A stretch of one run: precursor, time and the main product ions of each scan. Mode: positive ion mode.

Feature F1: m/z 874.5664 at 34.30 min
# | m/e | intensity [%]
1 | 227.2650 | 9
2 | 689.5988 | 48
3 | 787.4349 | 15
4 | 812.4672 | 4
5 | 815.5035 | 5
6 | 831.5684 | 4
7 | 842.6105 | 6
8 | 856.5121 | 100
9 | 857.7855 | 6

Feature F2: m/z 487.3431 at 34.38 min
# | m/e | intensity [%]
1 | 206.0112 | 4
2 | 208.0457 | 7
3 | 348.2888 | 36
4 | 386.2588 | 9
5 | 404.2749 | 28
6 | 469.3641 | 69
7 | 470.3358 | 100
8 | 471.3289 | 9

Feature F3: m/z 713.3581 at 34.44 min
# | m/e | intensity [%]
1 | 165.0156 | 14
2 | 313.0907 | 16
3 | 431.2553 | 21
4 | 465.5153 | 22
5 | 507.6035 | 16
6 | 552.4996 | 15
7 | 569.3566 | 15
8 | 592.7219 | 22
9 | 614.6484 | 23
10 | 625.7371 | 15
11 | 628.2096 | 24
12 | 633.6537 | 15
13 | 650.2600 | 100
14 | 655.2220 | 20
15 | 667.9146 | 16
16 | 669.5214 | 17
17 | 671.3591 | 14
18 | 695.7628 | 91

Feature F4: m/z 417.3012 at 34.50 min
# | m/e | intensity [%]
1 | 170.0346 | 10
2 | 206.0062 | 23
3 | 278.3336 | 4
4 | 334.2164 | 52
5 | 400.2858 | 100

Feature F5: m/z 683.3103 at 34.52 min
# | m/e | intensity [%]
1 | 263.0495 | 10
2 | 309.3395 | 10
3 | 343.2469 | 22
4 | 399.3106 | 20
5 | 416.2498 | 25
6 | 515.5707 | 10
7 | 558.5284 | 9
8 | 582.9158 | 8
9 | 585.0697 | 9
10 | 585.7087 | 17
11 | 608.9356 | 14
12 | 609.7324 | 9
13 | 627.3273 | 15
14 | 638.4089 | 22
15 | 653.5560 | 10
16 | 662.7038 | 20
17 | 665.6368 | 20
18 | 666.3156 | 100

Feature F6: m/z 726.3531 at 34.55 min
# | m/e | intensity [%]
1 | 605.6360 | 16
2 | 627.6062 | 100
3 | 628.5193 | 32
4 | 707.6409 | 5

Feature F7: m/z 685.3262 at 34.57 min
# | m/e | intensity [%]
1 | 283.2885 | 19
2 | 341.2081 | 25
3 | 342.0151 | 28
4 | 356.1895 | 29
5 | 429.2299 | 45
6 | 430.1489 | 100
7 | 549.5818 | 16
8 | 555.4992 | 16
9 | 561.5564 | 28
10 | 569.7591 | 15
11 | 578.3752 | 15
12 | 579.2996 | 14
13 | 600.0394 | 28
14 | 642.4340 | 24
15 | 663.5660 | 23
16 | 666.9543 | 48
17 | 667.7449 | 50
18 | 668.4500 | 27

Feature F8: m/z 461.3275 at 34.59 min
# | m/e | intensity [%]
1 | 233.0330 | 5
2 | 443.3121 | 100
3 | 444.3144 | 12

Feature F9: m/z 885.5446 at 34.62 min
# | m/e | intensity [%]
1 | 113.8784 | 7
2 | 173.1323 | 12
3 | 184.0728 | 49
4 | 185.0747 | 7
5 | 243.2094 | 19
6 | 257.2251 | 16
7 | 267.2112 | 29
8 | 285.2201 | 64
9 | 299.3452 | 6
10 | 341.2456 | 100
11 | 341.3040 | 92
12 | 346.3985 | 6
13 | 358.6595 | 6
14 | 555.3621 | 6
15 | 612.8572 | 7
16 | 625.5204 | 30
17 | 766.3947 | 6
18 | 798.5079 | 44

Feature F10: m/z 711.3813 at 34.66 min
# | m/e | intensity [%]
1 | 261.0706 | 32
2 | 349.3340 | 39
3 | 470.5018 | 52
4 | 505.3356 | 46
5 | 572.4197 | 34
6 | 587.4078 | 95
7 | 591.5716 | 74
8 | 612.6614 | 49
9 | 614.2021 | 44
10 | 651.6711 | 37
11 | 653.2708 | 63
12 | 655.2445 | 91
13 | 663.2906 | 50
14 | 666.4789 | 59
15 | 667.5227 | 50
16 | 682.7610 | 36
17 | 692.6407 | 100
18 | 693.5801 | 47

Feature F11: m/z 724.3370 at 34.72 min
# | m/e | intensity [%]
1 | 419.2743 | 7
2 | 536.5302 | 6
3 | 551.5451 | 15
4 | 579.6182 | 16
5 | 580.8080 | 16
6 | 597.9467 | 10
7 | 625.5246 | 100
8 | 626.6354 | 20
9 | 639.0411 | 12
10 | 641.9084 | 11
11 | 643.4996 | 5
12 | 651.4598 | 11
13 | 654.5665 | 10
14 | 665.5266 | 5
15 | 680.3809 | 10
16 | 688.3425 | 8
17 | 705.7485 | 26
18 | 706.5442 | 32

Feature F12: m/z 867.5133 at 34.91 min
# | m/e | intensity [%]
1 | 311.2591 | 8
2 | 385.2190 | 100
3 | 386.1996 | 4
4 | 483.3416 | 18
5 | 639.5582 | 4
6 | 681.9298 | 5
7 | 682.6304 | 8
8 | 695.5544 | 27
9 | 713.6089 | 7
10 | 747.4336 | 4
11 | 769.6418 | 7
12 | 782.5725 | 5
13 | 823.7825 | 5
14 | 831.5935 | 8
15 | 849.6409 | 65
16 | 850.5743 | 4

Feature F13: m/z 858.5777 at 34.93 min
# | m/e | intensity [%]
1 | 183.9577 | 11
2 | 362.1748 | 5
3 | 524.4661 | 15
4 | 651.5607 | 4
5 | 673.5529 | 19
6 | 771.5037 | 11
7 | 822.5984 | 14
8 | 840.6030 | 100

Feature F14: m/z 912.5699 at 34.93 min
# | m/e | intensity [%]
1 | 124.9371 | 47
2 | 142.9476 | 18
3 | 176.9918 | 19
4 | 198.9736 | 21
5 | 373.2107 | 9
6 | 374.2135 | 8
7 | 385.2749 | 4
8 | 509.2028 | 100
9 | 510.2056 | 100
10 | 527.2129 | 55
11 | 528.2166 | 57
12 | 583.2399 | 8
13 | 584.2422 | 10

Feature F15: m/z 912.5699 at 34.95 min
# | m/e | intensity [%]
1 | 385.2406 | 38
2 | 509.2243 | 100
3 | 510.2252 | 73
4 | 511.2027 | 8
5 | 825.5730 | 6

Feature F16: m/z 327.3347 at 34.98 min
# | m/e | intensity [%]
1 | 98.9840 | 100
2 | 153.0690 | 17
3 | 174.9922 | 17
4 | 233.0356 | 24
5 | 251.0394 | 8
6 | 315.2816 | 7

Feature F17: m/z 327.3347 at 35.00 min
# | m/e | intensity [%]
1 | 175.0745 | 11
2 | 241.2363 | 6
3 | 250.9471 | 100
4 | 267.2037 | 6
5 | 281.2762 | 24
6 | 285.1887 | 5
7 | 309.2516 | 11
8 | 310.2176 | 8

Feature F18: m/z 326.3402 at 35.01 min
# | m/e | intensity [%]
1 | 266.9887 | 1
2 | 326.3407 | 100

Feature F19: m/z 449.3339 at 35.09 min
# | m/e | intensity [%]
1 | 109.1010 | 5
2 | 180.0382 | 5
3 | 206.0540 | 7
4 | 224.0649 | 4
5 | 234.0865 | 5
6 | 235.0805 | 37
7 | 350.2419 | 10
8 | 371.1873 | 4
9 | 411.3352 | 5
10 | 431.2996 | 100
11 | 432.2825 | 6

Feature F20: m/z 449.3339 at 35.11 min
# | m/e | intensity [%]
1 | 431.2950 | 100
2 | 432.3833 | 13

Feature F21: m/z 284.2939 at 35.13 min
# | m/e | intensity [%]
1 | 248.2506 | 55
2 | 249.1943 | 17
3 | 266.2418 | 100
4 | 267.2372 | 35

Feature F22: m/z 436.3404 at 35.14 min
# | m/e | intensity [%]
1 | 98.9840 | 100
2 | 108.9319 | 5
3 | 114.0444 | 5
4 | 128.9538 | 7
5 | 131.9082 | 5
6 | 142.9174 | 6
7 | 146.0314 | 4
8 | 149.0227 | 25
9 | 154.1220 | 11
10 | 171.1490 | 12
11 | 210.9495 | 17
12 | 212.9456 | 9
13 | 227.9909 | 5
14 | 234.9286 | 5
15 | 284.2860 | 8
16 | 356.4320 | 5
17 | 373.3761 | 4
18 | 386.0320 | 5

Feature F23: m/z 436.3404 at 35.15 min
# | m/e | intensity [%]
1 | 322.8915 | 10
2 | 324.0271 | 5
3 | 324.9168 | 7
4 | 391.2654 | 100
5 | 418.4200 | 12
6 | 419.4489 | 10

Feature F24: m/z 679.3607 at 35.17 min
# | m/e | intensity [%]
1 | 268.1897 | 25
2 | 310.1724 | 10
3 | 358.1076 | 27
4 | 377.3897 | 16
5 | 394.1482 | 12
6 | 395.3853 | 22
7 | 423.2523 | 33
8 | 476.3473 | 15
9 | 491.3289 | 26
10 | 533.5175 | 19
11 | 548.0239 | 22
12 | 553.3030 | 12
13 | 588.5080 | 20
14 | 616.2134 | 12
15 | 623.5685 | 34
16 | 633.7120 | 12
17 | 660.6133 | 44
18 | 661.5518 | 100

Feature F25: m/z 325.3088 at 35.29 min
# | m/e | intensity [%]
1 | 95.0855 | 14
2 | 97.1011 | 10
3 | 109.1010 | 11
4 | 123.1166 | 7
5 | 137.1322 | 4
6 | 253.2520 | 16
7 | 271.2626 | 100
8 | 325.3065 | 99

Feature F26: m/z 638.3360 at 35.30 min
# | m/e | intensity [%]
1 | 337.0232 | 7
2 | 393.0848 | 9
3 | 394.0887 | 8
4 | 525.1796 | 11
5 | 526.1818 | 38
6 | 581.2399 | 16
7 | 582.2448 | 100
8 | 621.3059 | 6

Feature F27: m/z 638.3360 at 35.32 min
# | m/e | intensity [%]
1 | 581.3022 | 14
2 | 582.2559 | 100

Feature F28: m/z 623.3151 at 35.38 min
# | m/e | intensity [%]
1 | 147.1166 | 2
2 | 148.1198 | 1
3 | 189.1639 | 1
4 | 190.1671 | 1
5 | 239.0467 | 1
6 | 244.9971 | 2
7 | 295.1092 | 1
8 | 296.1126 | 1
9 | 322.0315 | 1
10 | 377.0910 | 1
11 | 378.0943 | 2
12 | 379.0966 | 1
13 | 433.1530 | 4
14 | 434.1572 | 13
15 | 435.1593 | 12
16 | 511.1917 | 1
17 | 567.2537 | 1
18 | 623.3160 | 100

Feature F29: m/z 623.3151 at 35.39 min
# | m/e | intensity [%]
1 | 241.2172 | 5
2 | 243.2157 | 4
3 | 271.1190 | 5
4 | 272.1688 | 5
5 | 280.0334 | 5
6 | 335.2156 | 6
7 | 336.1352 | 8
8 | 337.1868 | 8
9 | 378.0767 | 4
10 | 433.1798 | 13
11 | 434.1696 | 43
12 | 435.1678 | 41
13 | 454.2119 | 5
14 | 510.2107 | 17
15 | 511.1999 | 31
16 | 566.2811 | 25
17 | 567.2697 | 100

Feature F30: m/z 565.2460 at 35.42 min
# | m/e | intensity [%]
1 | 271.1824 | 11
2 | 279.0693 | 6
3 | 335.1167 | 19
4 | 453.1350 | 8
5 | 509.1768 | 100
6 | 509.8274 | 4

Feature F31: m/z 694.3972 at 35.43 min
# | m/e | intensity [%]
1 | 299.3176 | 30
2 | 307.3167 | 27
3 | 324.3300 | 21
4 | 353.1390 | 19
5 | 367.2759 | 18
6 | 487.5609 | 15
7 | 552.0934 | 21
8 | 578.9022 | 21
9 | 594.9001 | 31
10 | 615.5721 | 21
11 | 621.4496 | 17
12 | 637.3894 | 84
13 | 638.5046 | 100
14 | 639.3156 | 16
15 | 648.6680 | 23
16 | 651.4736 | 25
17 | 676.3505 | 19
18 | 678.0309 | 28

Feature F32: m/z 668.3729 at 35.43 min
# | m/e | intensity [%]
1 | 223.0509 | 12
2 | 224.0540 | 9
3 | 272.2087 | 5
4 | 279.1137 | 12
5 | 280.1175 | 10
6 | 281.1210 | 4
7 | 433.1506 | 6
8 | 434.1557 | 15
9 | 435.1580 | 13
10 | 453.1253 | 4
11 | 454.1241 | 11
12 | 455.1284 | 10
13 | 510.1864 | 18
14 | 511.1902 | 34
15 | 567.2509 | 4
16 | 622.3127 | 9
17 | 623.3146 | 100

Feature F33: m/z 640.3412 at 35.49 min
# | m/e | intensity [%]
1 | 433.3294 | 64
2 | 434.2225 | 23
3 | 480.2024 | 52
4 | 584.5692 | 84
5 | 601.9838 | 13
6 | 610.4140 | 91
7 | 622.1044 | 22
8 | 623.4109 | 28
9 | 631.0842 | 100

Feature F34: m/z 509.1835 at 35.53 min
# | m/e | intensity [%]
1 | 222.9943 | 11
2 | 279.0690 | 9
3 | 397.0761 | 4
4 | 453.1174 | 100
5 | 509.1878 | 15

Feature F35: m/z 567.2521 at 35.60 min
# | m/e | intensity [%]
1 | 147.1169 | 10
2 | 148.1195 | 11
3 | 159.0801 | 10
4 | 215.1432 | 10
5 | 223.0513 | 39
6 | 224.0546 | 38
7 | 225.0569 | 15
8 | 279.1130 | 12
9 | 280.1180 | 17
10 | 281.1195 | 13
11 | 377.0936 | 11
12 | 378.0928 | 48
13 | 379.0956 | 52
14 | 453.1094 | 11
15 | 455.1276 | 22
16 | 510.1877 | 15
17 | 511.1880 | 37
18 | 567.2532 | 100

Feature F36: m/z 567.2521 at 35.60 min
# | m/e | intensity [%]
1 | 273.2520 | 7
2 | 335.1945 | 7
3 | 336.2439 | 9
4 | 337.1910 | 5
5 | 378.1650 | 7
6 | 455.2373 | 7
7 | 510.2468 | 37
8 | 511.1662 | 100

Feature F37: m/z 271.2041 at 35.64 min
# | m/e | intensity [%]
1 | 157.0769 | 8
2 | 159.0365 | 34
3 | 173.1789 | 14
4 | 215.1050 | 100
5 | 225.2722 | 13

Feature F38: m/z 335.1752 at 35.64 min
# | m/e | intensity [%]
1 | 193.0602 | 6
2 | 204.9327 | 7
3 | 213.2710 | 7
4 | 215.0325 | 8
5 | 223.0561 | 28
6 | 243.1414 | 35
7 | 271.1935 | 39
8 | 277.1728 | 8
9 | 279.0442 | 100
10 | 281.1070 | 7

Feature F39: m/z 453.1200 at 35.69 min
# | m/e | intensity [%]
1 | 222.9984 | 24
2 | 279.0399 | 8
3 | 397.0271 | 100
4 | 397.6689 | 4

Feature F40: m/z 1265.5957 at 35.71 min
# | m/e | intensity [%]
1 | 643.3195 | 64
2 | 644.2729 | 100
3 | 645.3496 | 67
4 | 646.0956 | 6

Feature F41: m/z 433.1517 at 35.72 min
# | m/e | intensity [%]
1 | 215.1834 | 9
2 | 223.0711 | 11
3 | 244.9724 | 14
4 | 279.0983 | 25
5 | 321.0102 | 28
6 | 377.0749 | 100
7 | 378.0507 | 5
8 | 433.1508 | 79

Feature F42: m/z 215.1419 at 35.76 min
# | m/e | intensity [%]
1 | 116.9476 | 4
2 | 123.0155 | 17
3 | 129.0721 | 16
4 | 157.0913 | 12
5 | 159.0795 | 100
6 | 173.1705 | 10
7 | 197.1822 | 78

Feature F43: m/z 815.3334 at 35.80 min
# | m/e | intensity [%]
1 | 195.1454 | 100
2 | 287.1532 | 19
3 | 373.3480 | 21
4 | 379.1063 | 15
5 | 423.3617 | 53
6 | 465.3382 | 16
7 | 636.4883 | 17
8 | 674.5867 | 29
9 | 692.5969 | 20
10 | 756.7948 | 53
11 | 772.6310 | 31
12 | 797.5990 | 26
13 | 799.3152 | 39
14 | 805.6989 | 39

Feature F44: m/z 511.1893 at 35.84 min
# | m/e | intensity [%]
1 | 223.0513 | 24
2 | 224.0547 | 22
3 | 225.0569 | 14
4 | 241.0624 | 3
5 | 242.0653 | 3
6 | 243.0673 | 2
7 | 279.1137 | 6
8 | 280.1172 | 8
9 | 281.1200 | 8
10 | 298.1277 | 3
11 | 299.1306 | 3
12 | 398.0623 | 3
13 | 399.0645 | 6
14 | 454.1250 | 12
15 | 455.1274 | 45
16 | 511.1904 | 100

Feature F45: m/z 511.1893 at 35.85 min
# | m/e | intensity [%]
1 | 223.1133 | 8
2 | 224.0519 | 6
3 | 225.0818 | 4
4 | 280.1887 | 5
5 | 454.1740 | 25
6 | 455.1406 | 100

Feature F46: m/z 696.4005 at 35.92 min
# | m/e | intensity [%]
1 | 541.1634 | 93
2 | 667.2405 | 97
3 | 678.2669 | 100

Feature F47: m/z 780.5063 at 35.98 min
# | m/e | intensity [%]
1 | 184.0445 | 100
2 | 264.2930 | 7
3 | 277.2718 | 7
4 | 381.1760 | 4
5 | 463.4076 | 5
6 | 524.4055 | 10
7 | 562.3972 | 10
8 | 600.7003 | 24
9 | 618.5686 | 4
10 | 639.5135 | 9
11 | 721.5865 | 7
12 | 737.4037 | 4
13 | 762.5026 | 8
14 | 780.5165 | 74

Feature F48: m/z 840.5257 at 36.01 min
# | m/e | intensity [%]
1 | 184.0849 | 16
2 | 207.8501 | 13
3 | 227.1685 | 15
4 | 341.2943 | 62
5 | 449.2636 | 13
6 | 543.3223 | 13
7 | 574.3654 | 18
8 | 590.3790 | 14
9 | 603.5108 | 14
10 | 621.5228 | 16
11 | 622.5179 | 59
12 | 655.8997 | 11
13 | 663.6416 | 24
14 | 699.7445 | 51
15 | 742.4352 | 34
16 | 797.7561 | 40
17 | 811.0416 | 17
18 | 822.6304 | 100

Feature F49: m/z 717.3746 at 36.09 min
# | m/e | intensity [%]
1 | 349.1763 | 36
2 | 374.2957 | 24
3 | 376.0591 | 21
4 | 396.3520 | 33
5 | 406.1751 | 35
6 | 461.2371 | 24
7 | 503.2448 | 77
8 | 543.4459 | 64
9 | 548.7886 | 34
10 | 575.3991 | 48
11 | 587.6235 | 52
12 | 591.1439 | 28
13 | 618.4932 | 47
14 | 622.4154 | 39
15 | 630.7429 | 33
16 | 659.1992 | 55
17 | 698.5953 | 23
18 | 699.4421 | 100

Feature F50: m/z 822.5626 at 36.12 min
# | m/e | intensity [%]
1 | 184.0884 | 41
2 | 341.4056 | 20
3 | 392.3786 | 10
4 | 431.3081 | 8
5 | 482.5000 | 8
6 | 568.5811 | 7
7 | 637.7673 | 9
8 | 639.5841 | 7
9 | 644.4629 | 6
10 | 681.6189 | 41
11 | 699.4308 | 10
12 | 724.6249 | 7
13 | 762.9291 | 9
14 | 763.6273 | 29
15 | 779.5605 | 22
16 | 786.6251 | 11
17 | 804.5571 | 100
18 | 822.5719 | 67

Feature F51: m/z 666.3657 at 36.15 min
# | m/e | intensity [%]
1 | 223.0516 | 4
2 | 271.2052 | 7
3 | 279.1140 | 10
4 | 335.1763 | 11
5 | 433.1533 | 6
6 | 453.1218 | 9
7 | 509.1848 | 42
8 | 565.2468 | 12
9 | 621.3098 | 100

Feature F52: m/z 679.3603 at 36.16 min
# | m/e | intensity [%]
1 | 196.1788 | 41
2 | 233.2191 | 46
3 | 283.3312 | 31
4 | 327.0659 | 58
5 | 380.2984 | 47
6 | 465.4001 | 65
7 | 469.2473 | 58
8 | 487.2944 | 32
9 | 509.4386 | 83
10 | 515.9895 | 35
11 | 540.9040 | 30
12 | 594.5039 | 80
13 | 619.5306 | 90
14 | 621.3477 | 95
15 | 623.3570 | 48
16 | 660.3918 | 79
17 | 661.4136 | 100
18 | 662.5074 | 52

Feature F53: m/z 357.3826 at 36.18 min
# | m/e | intensity [%]
1 | 114.9999 | 42
2 | 119.0033 | 23
3 | 133.0865 | 42
4 | 134.1608 | 40
5 | 140.0277 | 39
6 | 198.0955 | 18
7 | 199.1746 | 41
8 | 221.1791 | 63
9 | 245.2488 | 63
10 | 247.1960 | 58
11 | 269.0332 | 100
12 | 339.2263 | 99
13 | 340.3499 | 23

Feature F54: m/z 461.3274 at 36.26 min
# | m/e | intensity [%]
1 | 205.9908 | 5
2 | 208.0107 | 9
3 | 322.2710 | 37
4 | 360.2175 | 10
5 | 378.2181 | 27
6 | 443.3381 | 76
7 | 444.2919 | 100

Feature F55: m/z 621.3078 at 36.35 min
# | m/e | intensity [%]
1 | 241.1282 | 9
2 | 271.1318 | 14
3 | 279.0986 | 6
4 | 335.1098 | 18
5 | 433.1238 | 11
6 | 453.0988 | 4
7 | 509.1799 | 37
8 | 565.2066 | 100
9 | 565.8118 | 5
10 | 621.2996 | 56

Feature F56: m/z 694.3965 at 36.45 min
# | m/e | intensity [%]
1 | 353.0856 | 24
2 | 365.1746 | 32
3 | 415.3465 | 24
4 | 426.1104 | 18
5 | 429.1798 | 69
6 | 437.3481 | 47
7 | 474.3508 | 24
8 | 504.3144 | 26
9 | 505.6791 | 38
10 | 609.5318 | 67
11 | 615.4980 | 21
12 | 617.7758 | 54
13 | 635.7508 | 21
14 | 636.3637 | 21
15 | 638.2998 | 100
16 | 652.6672 | 26
17 | 655.9617 | 19
18 | 679.6888 | 30

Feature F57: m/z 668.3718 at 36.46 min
# | m/e | intensity [%]
1 | 280.1173 | 4
2 | 336.1795 | 5
3 | 454.1246 | 4
4 | 455.1281 | 5
5 | 510.1871 | 16
6 | 511.1902 | 27
7 | 566.2504 | 4
8 | 567.2532 | 10
9 | 622.3127 | 12
10 | 623.3149 | 100

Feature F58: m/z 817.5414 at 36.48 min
# | m/e | intensity [%]
1 | 142.0260 | 5
2 | 163.1113 | 26
3 | 184.0726 | 18
4 | 219.1736 | 100
5 | 341.3039 | 6
6 | 342.3083 | 7

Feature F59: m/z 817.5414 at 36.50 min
# | m/e | intensity [%]
1 | 219.1013 | 7
2 | 576.2674 | 77
3 | 632.3282 | 100
4 | 676.5974 | 15
5 | 687.7377 | 6
6 | 688.3740 | 17
7 | 756.2695 | 6
8 | 757.1156 | 5
9 | 758.5280 | 6
10 | 785.5364 | 6
11 | 799.4956 | 44
12 | 800.7040 | 6

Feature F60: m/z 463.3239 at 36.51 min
# | m/e | intensity [%]
1 | 208.0112 | 6
2 | 209.9905 | 8
3 | 322.2939 | 30
4 | 323.2814 | 10
5 | 362.2265 | 7
6 | 379.3247 | 8
7 | 380.2433 | 23
8 | 444.3356 | 23
9 | 445.3074 | 100
10 | 446.2749 | 90
11 | 447.2792 | 7
12 | 463.3207 | 45

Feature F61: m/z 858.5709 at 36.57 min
# | m/e | intensity [%]
1 | 120.9658 | 21
2 | 184.0728 | 70
3 | 207.9974 | 100
4 | 651.5327 | 18
5 | 673.5138 | 31
6 | 771.4935 | 6

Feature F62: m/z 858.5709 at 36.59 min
# | m/e | intensity [%]
1 | 184.0329 | 7
2 | 207.9477 | 8
3 | 402.2634 | 5
4 | 651.6000 | 16
5 | 673.5477 | 100
6 | 760.6487 | 12
7 | 771.5380 | 54
8 | 814.6934 | 4
9 | 822.7252 | 4
10 | 840.6598 | 22

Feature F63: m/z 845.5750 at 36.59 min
# | m/e | intensity [%]
1 | 163.1113 | 17
2 | 184.0726 | 26
3 | 219.1736 | 100
4 | 508.8071 | 4
5 | 588.6121 | 4
6 | 662.4800 | 22
7 | 704.4893 | 7
8 | 721.4993 | 14
9 | 723.4394 | 4
10 | 802.4693 | 5

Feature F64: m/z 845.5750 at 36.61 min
# | m/e | intensity [%]
1 | 219.1653 | 7
2 | 576.2202 | 100
3 | 627.4065 | 12
4 | 632.3170 | 58
5 | 660.5311 | 23
6 | 662.5684 | 8
7 | 688.4370 | 10
8 | 704.5023 | 27
9 | 721.5251 | 28
10 | 722.5121 | 15
11 | 785.5054 | 16
12 | 786.5717 | 63
13 | 787.6390 | 12
14 | 801.7296 | 10
15 | 802.4646 | 25
16 | 809.6761 | 9
17 | 817.5958 | 7
18 | 827.6511 | 70

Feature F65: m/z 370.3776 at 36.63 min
# | m/e | intensity [%]
1 | 187.0132 | 7
2 | 215.0617 | 10
3 | 271.1589 | 8
4 | 282.0207 | 6
5 | 288.8943 | 5
6 | 307.2180 | 11
7 | 309.2159 | 8
8 | 312.1837 | 12
9 | 313.2509 | 6
10 | 314.2601 | 11
11 | 324.3120 | 10
12 | 325.2069 | 21
13 | 327.0827 | 18
14 | 328.2261 | 39
15 | 329.1393 | 5
16 | 352.3910 | 100
17 | 353.3197 | 14
18 | 354.9983 | 6

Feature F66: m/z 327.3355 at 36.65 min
# | m/e | intensity [%]
1 | 175.0637 | 14
2 | 193.1991 | 5
3 | 225.2111 | 5
4 | 251.0144 | 100
5 | 267.1593 | 11
6 | 269.2686 | 5
7 | 281.2340 | 15
8 | 285.2296 | 11
9 | 309.1939 | 31
10 | 310.2924 | 9

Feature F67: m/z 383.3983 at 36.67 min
# | m/e | intensity [%]
1 | 219.2505 | 9
2 | 239.0841 | 14
3 | 247.2098 | 14
4 | 253.0938 | 12
5 | 257.2401 | 17
6 | 259.2390 | 12
7 | 299.1838 | 11
8 | 301.1661 | 12
9 | 311.3867 | 34
10 | 313.2182 | 12
11 | 321.3621 | 17
12 | 323.3621 | 17
13 | 325.2797 | 19
14 | 337.2945 | 25
15 | 341.3627 | 19
16 | 355.4228 | 12
17 | 365.3803 | 100
18 | 366.3991 | 32

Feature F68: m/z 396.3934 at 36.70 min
# | m/e | intensity [%]
1 | 101.0595 | 6
2 | 109.1005 | 4
3 | 128.9529 | 9
4 | 141.0693 | 4
5 | 143.0853 | 4
6 | 147.0195 | 5
7 | 159.0801 | 14
8 | 175.0149 | 4
9 | 223.0511 | 100
10 | 239.0475 | 5
11 | 241.0615 | 40

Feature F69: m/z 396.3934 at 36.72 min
# | m/e | intensity [%]
1 | 109.0964 | 4
2 | 177.1109 | 13
3 | 191.0673 | 4
4 | 223.1519 | 100
5 | 227.8166 | 14
6 | 266.2204 | 8
7 | 269.0367 | 10
8 | 303.1437 | 30
9 | 310.8543 | 25
10 | 312.1101 | 15
11 | 319.9900 | 25
12 | 336.1678 | 16
13 | 342.2824 | 12
14 | 352.3701 | 8
15 | 354.3661 | 17
16 | 360.2437 | 9
17 | 378.4433 | 33

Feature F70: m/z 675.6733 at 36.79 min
# | m/e | intensity [%]
1 | 239.0723 | 40
2 | 255.0812 | 23
3 | 289.1237 | 22
4 | 390.9313 | 39
5 | 394.0391 | 35
6 | 411.0440 | 34
7 | 448.4008 | 22
8 | 450.3480 | 25
9 | 459.1795 | 35
10 | 515.5477 | 24
11 | 577.9564 | 33
12 | 589.4502 | 60
13 | 590.3591 | 67
14 | 591.4072 | 86
15 | 593.3626 | 29
16 | 615.2703 | 100
17 | 657.7351 | 67
18 | 658.5457 | 44

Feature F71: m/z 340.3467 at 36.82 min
# | m/e | intensity [%]
1 | 305.2851 | 44
2 | 322.3372 | 5
3 | 323.3023 | 100

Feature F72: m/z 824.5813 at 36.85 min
# | m/e | intensity [%]
1 | 146.9810 | 6
2 | 167.9795 | 29
3 | 184.0729 | 100
4 | 185.9904 | 12
5 | 219.1735 | 11
6 | 294.3144 | 18
7 | 303.0837 | 13
8 | 386.1677 | 7
9 | 387.1716 | 13
10 | 389.2057 | 22
11 | 480.2461 | 8
12 | 485.2043 | 11
13 | 506.2226 | 9
14 | 521.2483 | 26
15 | 568.2415 | 17
16 | 641.5133 | 13
17 | 724.3935 | 28
18 | 739.4133 | 55

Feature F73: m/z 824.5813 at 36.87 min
# | m/e | intensity [%]
1 | 415.4636 | 5
2 | 568.4312 | 9
3 | 606.3380 | 19
4 | 639.5042 | 5
5 | 665.5421 | 6
6 | 683.6693 | 18
7 | 739.4335 | 46
8 | 765.4791 | 28
9 | 781.5763 | 4
10 | 788.4606 | 9
11 | 806.5735 | 100

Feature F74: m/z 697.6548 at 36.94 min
# | m/e | intensity [%]
1 | 221.0992 | 12
2 | 292.2855 | 6
3 | 330.2870 | 6
4 | 361.3114 | 7
5 | 369.4051 | 6
6 | 416.3369 | 36
7 | 469.3222 | 6
8 | 520.1343 | 8
9 | 529.5858 | 10
10 | 565.4759 | 7
11 | 578.5764 | 31
12 | 597.4653 | 9
13 | 600.4994 | 100
14 | 601.6525 | 18
15 | 639.0682 | 8
16 | 640.3260 | 16
17 | 673.2380 | 8
18 | 680.5808 | 7

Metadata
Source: Mus musculus
MS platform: LTQ Orbitrap Velos
Preparation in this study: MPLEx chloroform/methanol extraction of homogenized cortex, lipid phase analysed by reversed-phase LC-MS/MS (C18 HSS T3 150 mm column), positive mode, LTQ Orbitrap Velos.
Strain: C57BL/6J
Treatment: West Nile virus E218A mutant
Material: brain cortex
Extract: MPLEx chloroform/methanol, lipid phase
Method: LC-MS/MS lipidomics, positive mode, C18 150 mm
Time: 6 days
Dataset: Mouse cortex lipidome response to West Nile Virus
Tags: omics, lipidomics, WNV
